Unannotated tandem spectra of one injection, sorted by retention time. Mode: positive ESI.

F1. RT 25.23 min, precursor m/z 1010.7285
117.0896 : 70%
133.0856 : 100%
337.1958 : 18%
504.1826 : 15%
519.3319 : 19%
549.3238 : 25%
700.5173 : 29%
701.5228 : 14%
705.4824 : 16%
712.4906 : 17%
723.4086 : 15%
993.6893 : 81%
994.6848 : 78%
995.6573 : 17%

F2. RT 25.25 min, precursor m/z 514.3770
117.0897 : 17%
133.0855 : 100%
265.1653 : 19%
283.1760 : 12%
309.1882 : 30%
315.2898 : 16%
327.2005 : 24%
353.2097 : 40%
397.2408 : 18%
406.2486 : 11%
441.2778 : 13%
459.2811 : 16%
485.2930 : 16%
503.3001 : 20%

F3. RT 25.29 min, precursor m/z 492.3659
111.1153 : 12%
117.0875 : 19%
133.0843 : 100%
283.1649 : 13%
309.1869 : 44%
310.1843 : 17%
315.2879 : 16%
327.1966 : 18%
353.2220 : 27%
354.2191 : 15%
397.2437 : 22%
415.2504 : 17%
441.2654 : 16%
459.2767 : 23%

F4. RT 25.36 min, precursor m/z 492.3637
111.1171 : 21%
117.0892 : 18%
133.0850 : 100%
265.1678 : 15%
283.1719 : 21%
309.1883 : 28%
315.2949 : 22%
327.2012 : 20%
353.2083 : 20%
371.2220 : 8%
397.2387 : 18%
415.2527 : 18%
441.2711 : 19%
459.2823 : 21%

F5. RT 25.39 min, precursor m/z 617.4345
117.0883 : 28%
133.0842 : 100%
265.1605 : 33%
301.2731 : 63%
309.1873 : 55%
310.2377 : 28%
313.7399 : 23%
327.1972 : 22%
353.2147 : 48%
397.2418 : 38%
399.2467 : 19%
441.2664 : 26%
524.8311 : 22%
608.9213 : 24%

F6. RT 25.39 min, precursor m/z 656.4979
111.1163 : 2%
125.1301 : 2%
133.0844 : 3%
309.1912 : 4%
313.2751 : 4%
353.2194 : 2%
371.2203 : 2%
441.2672 : 1%
459.2785 : 16%
460.2854 : 3%
639.4645 : 46%
640.4693 : 19%
641.4706 : 5%
656.4909 : 100%

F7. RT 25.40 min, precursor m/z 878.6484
97.1040 : 13%
114.0605 : 14%
133.0764 : 21%
175.0970 : 16%
272.2578 : 14%
314.2906 : 13%
367.1767 : 14%
385.1089 : 16%
393.8752 : 13%
468.1935 : 18%
545.3071 : 13%
625.8959 : 18%
862.6179 : 100%
863.6243 : 60%

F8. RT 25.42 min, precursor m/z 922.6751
117.0756 : 15%
133.0878 : 32%
316.3140 : 18%
337.1752 : 44%
378.2008 : 24%
461.2734 : 18%
617.4417 : 100%
622.3870 : 26%
633.4066 : 23%
778.2627 : 17%
903.5737 : 24%
906.6378 : 21%
907.6609 : 92%
908.6442 : 39%

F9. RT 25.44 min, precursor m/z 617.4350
117.0887 : 27%
133.0846 : 100%
265.1636 : 29%
283.1929 : 17%
291.7276 : 13%
301.2698 : 56%
302.2742 : 15%
309.1878 : 36%
313.7427 : 20%
353.2151 : 36%
397.2391 : 27%
441.2653 : 14%
608.9175 : 27%
609.4161 : 18%

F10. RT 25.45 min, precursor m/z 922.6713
133.0856 : 50%
299.2416 : 18%
337.1722 : 20%
485.2854 : 13%
617.4344 : 75%
617.9062 : 12%
633.4164 : 15%
723.4221 : 13%
768.9763 : 14%
787.5673 : 12%
906.6379 : 44%
907.6415 : 100%
920.0178 : 13%
922.6694 : 32%

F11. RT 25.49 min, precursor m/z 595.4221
89.0548 : 11%
117.0910 : 26%
133.0831 : 100%
265.1633 : 15%
283.1939 : 10%
301.2717 : 30%
309.1884 : 25%
313.7430 : 9%
327.2018 : 10%
353.2147 : 23%
397.2415 : 19%
441.2708 : 9%
485.2890 : 9%
586.9042 : 10%

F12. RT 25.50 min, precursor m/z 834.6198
130.1508 : 2%
133.0886 : 2%
309.1838 : 2%
397.2407 : 2%
510.3938 : 1%
530.3136 : 1%
543.1748 : 2%
635.3887 : 2%
817.5822 : 11%
818.5837 : 19%
818.8294 : 1%
819.5932 : 7%
820.6031 : 3%
834.6103 : 100%

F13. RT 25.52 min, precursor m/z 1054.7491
111.1140 : 1%
117.0895 : 3%
133.0842 : 7%
595.4231 : 3%
595.9180 : 2%
599.8814 : 1%
744.5367 : 1%
745.5388 : 1%
746.5433 : 1%
749.4912 : 1%
1037.7137 : 2%
1038.7002 : 2%
1052.7255 : 2%
1054.7437 : 100%

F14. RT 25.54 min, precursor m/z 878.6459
117.0846 : 9%
133.0835 : 15%
283.2398 : 10%
315.2856 : 13%
316.2932 : 13%
353.2201 : 10%
361.3190 : 10%
397.2343 : 13%
398.2402 : 19%
531.2894 : 11%
862.6104 : 100%
863.6158 : 81%
863.8564 : 10%
864.6339 : 12%

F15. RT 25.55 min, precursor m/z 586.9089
121.0639 : 4%
133.0842 : 23%
283.1733 : 6%
291.2296 : 26%
301.2694 : 4%
309.1897 : 5%
335.2564 : 16%
353.2080 : 4%
403.2271 : 4%
447.2576 : 35%
485.3361 : 4%
529.3799 : 4%
573.3975 : 100%
574.3976 : 4%

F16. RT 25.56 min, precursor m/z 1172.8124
111.1185 : 2%
113.0574 : 1%
115.0736 : 1%
117.0898 : 3%
131.0706 : 2%
133.0849 : 17%
301.2754 : 2%
558.3992 : 1%
558.9016 : 1%
712.4916 : 3%
713.0023 : 2%
713.4970 : 1%
1169.7828 : 1%
1172.8029 : 100%

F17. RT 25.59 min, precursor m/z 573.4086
89.0546 : 9%
117.0883 : 22%
131.0678 : 9%
133.0848 : 100%
134.0870 : 7%
177.1122 : 10%
265.1634 : 15%
283.1848 : 10%
301.2734 : 26%
309.1899 : 21%
327.2008 : 7%
353.2158 : 15%
397.2417 : 12%
441.2635 : 8%

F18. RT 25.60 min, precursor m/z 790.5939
133.0842 : 4%
309.1831 : 1%
310.1866 : 1%
315.2884 : 1%
397.2372 : 1%
441.2813 : 1%
591.3605 : 4%
593.3472 : 1%
605.5422 : 2%
773.5597 : 13%
774.5645 : 13%
775.5731 : 3%
783.9761 : 1%
790.5861 : 100%

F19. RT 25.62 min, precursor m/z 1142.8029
89.0602 : 1%
117.0875 : 4%
133.0840 : 13%
134.0894 : 1%
315.2956 : 2%
648.9153 : 1%
832.5902 : 2%
833.5980 : 1%
834.6119 : 13%
835.6177 : 5%
836.6231 : 2%
837.6121 : 1%
839.5534 : 2%
1142.7930 : 100%

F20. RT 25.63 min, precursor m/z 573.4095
89.0548 : 9%
117.0888 : 18%
131.0689 : 7%
133.0845 : 100%
134.0872 : 8%
177.1140 : 9%
265.1601 : 11%
283.1936 : 5%
301.2719 : 22%
309.1875 : 16%
327.2017 : 5%
353.2147 : 15%
397.2414 : 10%
441.2689 : 7%

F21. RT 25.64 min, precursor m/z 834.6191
117.0875 : 1%
133.0827 : 3%
309.1917 : 1%
315.2896 : 2%
353.2216 : 1%
441.2689 : 1%
635.3713 : 2%
636.3806 : 2%
817.5811 : 10%
818.5851 : 21%
818.8134 : 1%
819.5894 : 7%
820.5987 : 1%
834.6110 : 100%

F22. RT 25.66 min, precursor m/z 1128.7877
89.0571 : 1%
111.1138 : 1%
113.0566 : 1%
115.0707 : 1%
117.0884 : 5%
131.0671 : 2%
133.0844 : 15%
135.0976 : 1%
177.1118 : 1%
668.4597 : 1%
668.9744 : 1%
1111.7378 : 1%
1112.7488 : 1%
1128.7765 : 100%

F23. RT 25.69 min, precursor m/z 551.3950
89.0553 : 8%
117.0895 : 17%
131.0680 : 8%
133.0842 : 100%
134.0882 : 6%
177.1153 : 10%
265.1640 : 9%
301.2715 : 17%
309.1888 : 14%
353.2119 : 12%
397.2381 : 10%
441.2697 : 5%
450.2698 : 6%
547.3326 : 7%

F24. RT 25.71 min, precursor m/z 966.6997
113.0573 : 3%
115.0681 : 3%
117.0872 : 5%
133.0842 : 15%
134.0842 : 4%
353.2192 : 2%
494.8372 : 2%
503.2552 : 1%
949.6439 : 5%
950.6559 : 15%
951.6702 : 8%
962.6652 : 1%
962.7791 : 1%
966.6882 : 100%

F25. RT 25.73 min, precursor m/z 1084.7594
89.0555 : 1%
111.1126 : 1%
113.0580 : 1%
117.0888 : 4%
131.0688 : 1%
133.0841 : 15%
134.0876 : 1%
177.1129 : 1%
1067.7190 : 2%
1068.7189 : 1%
1084.7511 : 100%

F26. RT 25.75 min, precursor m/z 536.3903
89.0557 : 5%
117.0900 : 13%
131.0667 : 9%
133.0848 : 100%
134.0889 : 6%
177.1137 : 7%
265.1646 : 9%
309.1874 : 17%
315.2872 : 10%
353.2151 : 13%
397.2454 : 10%
428.2610 : 8%
441.2615 : 6%
503.3057 : 6%

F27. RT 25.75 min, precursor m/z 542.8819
117.0849 : 4%
121.0633 : 8%
133.0847 : 30%
177.1098 : 4%
291.2293 : 41%
309.1907 : 3%
315.1740 : 6%
317.2452 : 4%
335.2558 : 17%
359.2013 : 4%
403.2292 : 66%
485.3407 : 4%
529.3697 : 100%

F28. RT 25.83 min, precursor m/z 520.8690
117.0881 : 12%
131.0677 : 7%
133.0844 : 100%
134.0832 : 8%
265.1680 : 8%
283.1781 : 7%
301.2677 : 18%
309.1935 : 14%
327.1987 : 49%
353.2209 : 9%
397.2343 : 8%
459.2690 : 8%
485.2985 : 7%
507.3819 : 28%

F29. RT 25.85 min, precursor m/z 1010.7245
111.1140 : 1%
113.0555 : 1%
117.0897 : 2%
118.0928 : 1%
131.0705 : 1%
133.0848 : 9%
134.0865 : 1%
177.1107 : 1%
993.6893 : 3%
994.6928 : 3%
995.6910 : 1%
1010.7149 : 100%

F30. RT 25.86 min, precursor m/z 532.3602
89.0553 : 7%
102.0646 : 7%
111.1149 : 4%
117.0891 : 15%
124.0772 : 4%
131.0686 : 6%
133.0844 : 100%
134.0874 : 9%
177.1144 : 13%
265.1621 : 3%
301.2721 : 5%
309.1895 : 6%
353.2159 : 5%
397.2393 : 3%

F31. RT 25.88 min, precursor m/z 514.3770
89.0553 : 7%
117.0878 : 11%
131.0663 : 7%
133.0845 : 100%
177.1110 : 9%
265.1636 : 8%
309.1878 : 13%
315.2867 : 9%
327.1934 : 8%
353.2155 : 15%
397.2387 : 8%
441.2706 : 6%
459.2798 : 7%
503.3036 : 8%

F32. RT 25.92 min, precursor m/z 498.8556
89.0550 : 4%
117.0848 : 4%
121.0627 : 8%
133.0838 : 34%
271.1509 : 6%
291.2291 : 41%
315.1816 : 6%
335.2599 : 8%
359.2043 : 100%
485.3435 : 49%

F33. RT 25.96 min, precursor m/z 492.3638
117.0887 : 10%
131.0670 : 9%
133.0846 : 100%
134.0869 : 7%
177.1135 : 7%
283.1692 : 9%
309.1884 : 14%
315.2900 : 7%
327.2040 : 7%
353.2127 : 10%
371.2222 : 6%
397.2409 : 7%
441.2676 : 6%
459.2731 : 10%

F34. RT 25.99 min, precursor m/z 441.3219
91.0504 : 21%
103.0470 : 10%
104.0588 : 7%
107.0698 : 5%
119.0774 : 7%
121.0635 : 27%
133.0822 : 19%
165.0929 : 6%
283.1619 : 7%
291.2303 : 54%
292.2333 : 12%
315.1780 : 100%
316.1815 : 8%
422.3183 : 8%

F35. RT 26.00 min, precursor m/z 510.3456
89.0543 : 5%
102.0654 : 5%
117.0901 : 11%
131.0714 : 6%
133.0840 : 100%
134.0882 : 7%
177.1142 : 9%
301.2712 : 6%
327.1996 : 5%
333.1870 : 5%
353.2120 : 5%
503.3014 : 5%
507.3254 : 15%
508.3295 : 23%

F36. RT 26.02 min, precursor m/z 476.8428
89.0541 : 27%
117.0873 : 17%
131.0659 : 12%
133.0845 : 100%
265.1597 : 9%
283.1729 : 29%
301.2703 : 22%
307.1715 : 10%
309.1859 : 16%
327.1980 : 10%
353.2194 : 9%
371.2379 : 7%
459.2777 : 15%
463.3693 : 7%

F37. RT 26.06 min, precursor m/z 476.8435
89.0560 : 21%
97.0946 : 12%
133.0844 : 100%
177.1089 : 9%
265.1703 : 11%
283.1755 : 17%
301.2630 : 12%
309.1855 : 27%
327.2019 : 14%
353.2231 : 10%
371.2195 : 11%
415.2545 : 11%
459.2788 : 19%
463.3584 : 20%

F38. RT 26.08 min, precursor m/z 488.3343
89.0550 : 7%
102.0657 : 6%
111.1118 : 4%
117.0892 : 12%
131.0691 : 6%
133.0846 : 100%
134.0865 : 15%
135.0940 : 4%
177.1108 : 10%
283.1744 : 4%
301.2733 : 4%
309.1897 : 5%
333.1852 : 6%
377.2121 : 4%

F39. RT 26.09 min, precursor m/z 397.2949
89.0554 : 5%
91.0537 : 11%
99.0442 : 8%
103.0506 : 16%
105.0648 : 13%
111.1100 : 6%
117.0574 : 6%
119.0878 : 10%
121.0626 : 32%
131.0833 : 6%
271.1517 : 100%
272.1495 : 18%
291.2271 : 19%
378.2814 : 6%

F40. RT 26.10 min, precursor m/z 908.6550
89.0560 : 10%
97.0931 : 10%
133.0826 : 10%
301.2772 : 18%
302.2679 : 13%
311.2002 : 9%
354.2237 : 12%
448.3271 : 11%
602.4276 : 33%
602.9291 : 18%
724.4376 : 11%
892.6210 : 75%
893.6249 : 100%
894.6254 : 48%

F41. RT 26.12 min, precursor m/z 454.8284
111.1172 : 8%
121.0596 : 9%
131.0698 : 12%
133.0821 : 100%
134.0855 : 10%
271.1503 : 10%
283.1739 : 20%
291.2276 : 25%
301.2677 : 14%
309.1861 : 8%
315.1772 : 88%
353.2028 : 7%
371.2309 : 7%
441.3117 : 30%

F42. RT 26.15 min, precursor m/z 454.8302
89.0548 : 13%
111.1113 : 7%
113.1329 : 8%
117.0879 : 14%
133.0840 : 100%
283.1762 : 11%
301.2833 : 11%
309.1978 : 17%
315.1781 : 39%
353.2231 : 15%
371.2205 : 16%
397.2486 : 13%
415.2672 : 16%
441.2990 : 18%

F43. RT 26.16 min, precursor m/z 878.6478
89.0524 : 9%
111.1182 : 7%
117.0885 : 14%
133.0822 : 26%
134.0907 : 10%
309.1900 : 11%
316.2874 : 10%
354.2229 : 7%
398.2442 : 9%
861.6114 : 11%
862.6069 : 100%
863.6176 : 90%
864.6171 : 32%
878.6364 : 49%

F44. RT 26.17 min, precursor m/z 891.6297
301.2719 : 100%
302.2790 : 60%
303.2897 : 27%
309.1832 : 47%
310.2041 : 28%
319.2827 : 26%
346.2916 : 30%
354.2251 : 67%
398.2596 : 37%
486.2930 : 33%
530.3217 : 45%
724.4293 : 30%
742.5398 : 27%
761.5472 : 32%

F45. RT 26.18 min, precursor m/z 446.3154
89.0547 : 6%
117.0900 : 13%
133.0853 : 100%
134.0877 : 8%
265.1608 : 6%
283.1800 : 7%
309.1891 : 25%
315.2848 : 7%
327.1901 : 13%
340.2184 : 6%
353.2245 : 9%
371.2184 : 12%
415.2491 : 18%
441.2664 : 8%

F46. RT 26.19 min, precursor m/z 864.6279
89.0519 : 6%
133.0849 : 16%
134.0908 : 8%
301.2797 : 7%
441.2628 : 11%
558.3943 : 19%
558.9033 : 16%
680.4031 : 6%
847.6078 : 8%
848.5956 : 100%
849.5992 : 61%
850.5961 : 19%
862.0993 : 6%
864.6199 : 72%

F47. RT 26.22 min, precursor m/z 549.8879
133.0838 : 47%
291.2325 : 21%
292.2315 : 42%
309.1858 : 9%
315.2901 : 11%
336.2587 : 14%
353.2223 : 12%
403.2273 : 27%
404.2303 : 66%
405.2374 : 19%
530.3727 : 100%
531.3707 : 40%
547.3880 : 21%
548.3853 : 9%

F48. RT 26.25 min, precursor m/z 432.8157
117.0906 : 7%
131.0667 : 9%
133.0825 : 100%
134.0874 : 7%
283.1717 : 8%
289.1516 : 7%
309.1883 : 8%
327.1904 : 14%
353.2274 : 9%
363.3096 : 9%
371.2147 : 22%
397.2522 : 7%
415.2581 : 39%
419.3116 : 6%

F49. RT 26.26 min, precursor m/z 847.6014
117.0918 : 29%
133.0829 : 39%
301.2681 : 76%
302.2781 : 41%
309.1915 : 37%
310.1943 : 21%
353.2126 : 45%
354.2178 : 20%
397.2403 : 24%
441.2620 : 31%
486.2878 : 23%
679.4058 : 19%
680.4106 : 35%
847.5888 : 100%

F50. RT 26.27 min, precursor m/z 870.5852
302.2935 : 8%
397.2477 : 7%
403.2425 : 9%
405.4174 : 9%
488.3759 : 7%
493.2473 : 10%
539.0197 : 12%
563.3242 : 10%
569.3594 : 8%
817.7085 : 8%
842.9595 : 8%
867.5849 : 11%
868.6251 : 8%
870.5861 : 100%

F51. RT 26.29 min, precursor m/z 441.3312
89.0548 : 10%
102.0632 : 6%
117.0895 : 13%
131.0693 : 5%
133.0843 : 100%
177.1128 : 10%
265.1616 : 5%
283.1722 : 7%
301.2693 : 9%
309.1893 : 9%
353.2149 : 6%
371.2254 : 9%
397.2378 : 7%
415.2495 : 17%

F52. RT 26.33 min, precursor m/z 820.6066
117.0886 : 4%
133.0849 : 15%
134.0886 : 2%
177.1125 : 2%
301.2721 : 3%
302.2756 : 1%
309.1928 : 1%
353.2180 : 2%
635.3784 : 1%
803.5699 : 18%
804.5728 : 29%
805.5745 : 10%
806.5729 : 2%
820.5966 : 100%

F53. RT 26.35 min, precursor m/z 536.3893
89.0553 : 7%
117.0895 : 13%
131.0705 : 8%
133.0842 : 100%
134.0880 : 7%
177.1124 : 12%
265.0864 : 7%
265.1624 : 13%
309.1891 : 16%
315.2871 : 12%
353.2138 : 14%
397.2401 : 10%
428.2580 : 10%
503.3033 : 7%

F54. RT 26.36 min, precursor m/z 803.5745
117.0896 : 12%
133.0838 : 34%
301.2695 : 52%
302.2748 : 21%
309.1917 : 19%
310.1984 : 7%
345.2946 : 10%
353.2140 : 20%
354.2159 : 7%
397.2391 : 15%
441.2656 : 10%
635.3800 : 16%
636.3931 : 11%
803.5673 : 100%

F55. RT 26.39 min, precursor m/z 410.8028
89.0522 : 19%
103.0271 : 9%
109.0908 : 9%
117.0863 : 20%
133.0878 : 100%
134.0859 : 33%
177.1150 : 9%
283.1748 : 57%
301.2621 : 14%
307.1776 : 9%
327.2017 : 36%
351.1992 : 9%
354.2136 : 15%
371.2188 : 33%

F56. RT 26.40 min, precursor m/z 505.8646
131.0676 : 13%
133.0854 : 100%
283.1746 : 12%
292.2367 : 14%
309.1876 : 21%
315.2820 : 14%
327.2022 : 16%
353.2065 : 12%
360.2059 : 21%
361.2178 : 12%
371.2255 : 15%
397.2447 : 13%
486.3460 : 16%
503.3229 : 12%

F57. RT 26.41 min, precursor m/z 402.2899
91.0517 : 16%
95.0787 : 21%
131.0607 : 13%
133.0857 : 100%
134.0833 : 15%
135.0917 : 13%
257.1845 : 20%
267.1888 : 18%
278.2188 : 19%
283.1723 : 48%
309.1791 : 46%
353.2108 : 15%
365.2265 : 15%
400.4229 : 14%

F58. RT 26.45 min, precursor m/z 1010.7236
113.0570 : 1%
117.0892 : 3%
131.0679 : 1%
133.0858 : 10%
134.0870 : 1%
993.6962 : 3%
994.6924 : 3%
995.6937 : 1%
1010.7148 : 100%

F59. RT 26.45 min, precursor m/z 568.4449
111.1136 : 6%
133.0844 : 19%
283.1732 : 8%
309.1870 : 4%
315.2873 : 13%
327.1986 : 12%
371.2255 : 100%
372.2312 : 13%
509.3986 : 4%
551.4132 : 43%
552.4139 : 11%
553.4277 : 98%
554.4305 : 24%
568.4388 : 25%

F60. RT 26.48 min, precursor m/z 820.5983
117.0884 : 3%
133.0835 : 7%
134.0874 : 1%
301.2706 : 3%
302.2733 : 1%
309.1858 : 1%
353.2189 : 2%
397.2416 : 1%
635.3771 : 1%
803.5726 : 15%
804.5737 : 23%
805.5735 : 7%
806.5784 : 1%
820.5966 : 100%

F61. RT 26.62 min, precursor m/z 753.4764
751.5154 : 40%
753.4733 : 100%

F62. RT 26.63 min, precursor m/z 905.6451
117.0916 : 65%
133.0812 : 83%
266.1560 : 60%
310.1897 : 78%
316.2847 : 88%
422.3514 : 100%
510.2960 : 65%
523.3428 : 62%
530.3304 : 68%
644.4799 : 60%
724.4498 : 78%
746.5266 : 61%
891.6086 : 78%
892.6243 : 58%

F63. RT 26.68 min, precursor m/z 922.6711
111.1211 : 9%
113.0549 : 10%
117.0835 : 11%
133.0844 : 30%
134.0890 : 14%
315.2770 : 8%
397.2442 : 9%
724.4296 : 6%
906.6338 : 30%
907.6365 : 100%
908.6492 : 35%
919.8118 : 6%
920.0029 : 7%
920.6891 : 6%

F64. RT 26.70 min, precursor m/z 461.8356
89.0520 : 19%
105.0342 : 69%
106.0403 : 15%
132.0749 : 14%
133.0831 : 100%
265.1521 : 31%
283.1743 : 52%
309.1830 : 24%
327.2050 : 24%
353.2168 : 18%
371.2388 : 19%
415.2515 : 46%
459.2705 : 35%
459.3813 : 16%

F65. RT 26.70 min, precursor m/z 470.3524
89.0522 : 10%
133.0836 : 100%
265.1654 : 11%
283.1730 : 39%
309.1824 : 31%
327.2101 : 14%
353.2232 : 20%
362.2163 : 13%
371.2331 : 19%
397.2420 : 16%
415.2495 : 19%
441.2659 : 10%
459.2879 : 34%
460.2780 : 9%

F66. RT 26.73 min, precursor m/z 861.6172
267.1795 : 28%
271.2517 : 55%
309.1848 : 73%
315.2838 : 96%
316.2909 : 59%
327.1899 : 30%
354.2193 : 24%
397.2404 : 100%
398.2428 : 28%
442.2646 : 24%
529.3434 : 30%
598.4425 : 26%
679.4054 : 24%
680.4417 : 27%

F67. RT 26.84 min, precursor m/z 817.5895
133.0820 : 29%
271.2670 : 15%
309.1907 : 23%
315.2871 : 42%
316.2854 : 17%
353.2203 : 25%
354.2254 : 11%
397.2394 : 16%
441.2730 : 12%
485.2968 : 11%
635.3777 : 33%
636.3712 : 31%
774.5424 : 13%
817.5792 : 100%

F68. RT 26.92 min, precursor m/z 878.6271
111.1203 : 8%
133.0864 : 17%
310.1923 : 8%
315.2936 : 11%
327.1976 : 8%
353.2085 : 8%
399.2435 : 8%
509.4063 : 8%
681.4114 : 12%
861.6001 : 7%
862.6123 : 100%
863.6124 : 76%
864.6187 : 24%
878.6227 : 37%

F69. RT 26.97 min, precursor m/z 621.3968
619.4354 : 22%
621.3939 : 100%

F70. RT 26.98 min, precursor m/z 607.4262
605.4206 : 100%
607.4261 : 14%

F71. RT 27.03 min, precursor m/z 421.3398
103.0693 : 33%
133.0852 : 100%
267.0667 : 19%
274.1765 : 10%
283.1747 : 22%
301.2778 : 24%
330.1335 : 10%
363.2988 : 75%
377.3185 : 25%
418.7494 : 7%
419.3354 : 19%
421.3412 : 47%

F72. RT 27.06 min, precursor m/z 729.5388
133.0852 : 22%
271.2653 : 8%
309.1866 : 18%
315.2886 : 30%
316.2922 : 10%
353.2156 : 19%
397.2358 : 10%
441.2637 : 7%
503.2975 : 9%
547.3309 : 59%
548.3357 : 19%
685.5057 : 7%
715.5215 : 7%
729.5330 : 100%

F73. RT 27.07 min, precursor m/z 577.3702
575.4099 : 14%
577.3690 : 100%

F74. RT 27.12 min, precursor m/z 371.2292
89.0633 : 10%
105.0643 : 8%
120.0594 : 4%
271.8322 : 9%
280.8675 : 5%
288.0614 : 16%
327.2005 : 7%
329.0928 : 3%
347.2791 : 7%
352.2292 : 5%
355.2555 : 8%
368.4242 : 13%
369.2776 : 5%
369.4197 : 100%

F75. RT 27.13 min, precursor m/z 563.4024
561.3942 : 100%
563.3995 : 10%

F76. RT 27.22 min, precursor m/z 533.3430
531.3827 : 29%
533.3423 : 100%

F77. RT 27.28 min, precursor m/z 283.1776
90.0554 : 86%
195.9433 : 100%
196.1836 : 57%
230.8724 : 43%
265.1021 : 84%

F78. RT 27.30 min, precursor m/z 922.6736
111.1123 : 12%
115.0692 : 12%
117.0938 : 15%
133.0788 : 20%
134.0826 : 12%
304.1012 : 13%
327.1876 : 13%
353.2050 : 20%
529.3319 : 13%
724.4335 : 14%
754.3042 : 14%
906.6248 : 62%
907.6273 : 100%
908.6373 : 45%

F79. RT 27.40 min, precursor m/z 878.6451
89.0558 : 9%
117.0857 : 9%
133.0811 : 27%
315.2921 : 20%
442.2708 : 9%
530.3289 : 7%
679.4120 : 9%
680.4290 : 9%
681.4052 : 13%
861.5942 : 7%
862.6112 : 100%
863.6145 : 79%
864.6194 : 24%
878.6349 : 52%

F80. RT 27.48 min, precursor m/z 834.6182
117.0871 : 2%
133.0845 : 7%
265.1625 : 1%
309.1900 : 1%
315.2857 : 3%
327.1990 : 1%
353.2164 : 1%
635.3723 : 2%
636.3823 : 2%
817.5880 : 11%
818.5851 : 25%
819.5867 : 8%
820.5933 : 1%
834.6113 : 100%

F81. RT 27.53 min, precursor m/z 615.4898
117.0884 : 7%
133.0845 : 74%
177.1125 : 20%
309.1894 : 6%
315.2881 : 13%
327.1986 : 6%
371.2272 : 7%
415.2525 : 59%
416.2547 : 16%
553.4262 : 6%
597.4547 : 100%
598.4584 : 48%
599.4602 : 12%
615.4850 : 49%

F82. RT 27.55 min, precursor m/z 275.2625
106.9592 : 10%
107.0674 : 100%
111.0469 : 11%
257.1089 : 17%

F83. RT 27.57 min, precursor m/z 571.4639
117.0880 : 7%
133.0847 : 93%
134.0872 : 7%
177.1122 : 22%
271.2616 : 7%
283.1735 : 7%
315.2872 : 15%
327.1996 : 12%
371.2265 : 82%
372.2287 : 23%
553.4279 : 100%
554.4318 : 53%
555.4332 : 11%
571.4574 : 29%

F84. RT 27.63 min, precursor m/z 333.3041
100.9938 : 9%
105.0752 : 4%
109.0596 : 19%
111.0028 : 8%
111.0908 : 23%
127.1439 : 11%
133.0840 : 89%
151.1004 : 47%
275.1546 : 13%
284.2006 : 16%
319.2871 : 100%
320.2929 : 14%
331.2279 : 23%

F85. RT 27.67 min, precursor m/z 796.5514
399.0826 : 1%
470.3423 : 1%
483.3306 : 1%
515.2318 : 1%
663.4619 : 11%
664.4696 : 3%
759.7451 : 1%
769.7950 : 1%
779.5452 : 1%
780.4077 : 1%
792.2509 : 1%
793.5413 : 1%
796.5406 : 100%

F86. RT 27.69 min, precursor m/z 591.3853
589.3939 : 1%
591.3830 : 100%

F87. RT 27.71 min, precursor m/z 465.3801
89.0538 : 8%
125.1345 : 3%
133.0828 : 34%
134.0872 : 9%
177.1117 : 5%
257.2409 : 6%
283.1712 : 100%
284.1850 : 9%
301.2721 : 9%
421.3391 : 5%
451.3630 : 49%

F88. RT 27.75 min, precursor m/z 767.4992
707.4843 : 47%
765.5621 : 100%

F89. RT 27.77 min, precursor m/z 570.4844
89.0556 : 5%
117.0876 : 6%
133.0843 : 95%
134.0872 : 6%
177.1128 : 21%
283.1732 : 7%
315.2871 : 14%
327.2003 : 11%
371.2267 : 79%
372.2290 : 17%
509.4039 : 5%
553.4279 : 100%
554.4320 : 35%
555.4330 : 8%

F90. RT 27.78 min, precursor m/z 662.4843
133.0836 : 14%
291.2288 : 6%
316.2863 : 5%
459.2794 : 17%
460.2812 : 29%
461.2831 : 13%
569.4006 : 9%
642.4818 : 55%
643.4847 : 34%
644.4856 : 9%
645.4571 : 11%
659.5090 : 100%
660.5120 : 60%
662.4828 : 30%

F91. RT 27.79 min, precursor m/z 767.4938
259.1684 : 1%
311.1878 : 1%
328.1920 : 1%
355.2668 : 1%
378.0985 : 1%
396.3605 : 1%
442.3001 : 1%
707.4918 : 3%
708.4966 : 1%
709.4875 : 1%
752.5307 : 1%
764.5254 : 1%
765.5250 : 3%
767.4868 : 100%

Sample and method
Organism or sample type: Streptomyces
Mass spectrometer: micrOTOF-Q II
Preparation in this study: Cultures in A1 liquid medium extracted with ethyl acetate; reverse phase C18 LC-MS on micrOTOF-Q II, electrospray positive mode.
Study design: Marine bacteria isolates were grown in A1 liquid medium and extracted with ethyl acetate for molecular networking. Isolates are annotated with insecticidal and cytotoxic activity and origin.
Extract: ethyl acetate
Material: bacterial culture extract
Medium: A1 liquid medium
Insecticidal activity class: A
Method: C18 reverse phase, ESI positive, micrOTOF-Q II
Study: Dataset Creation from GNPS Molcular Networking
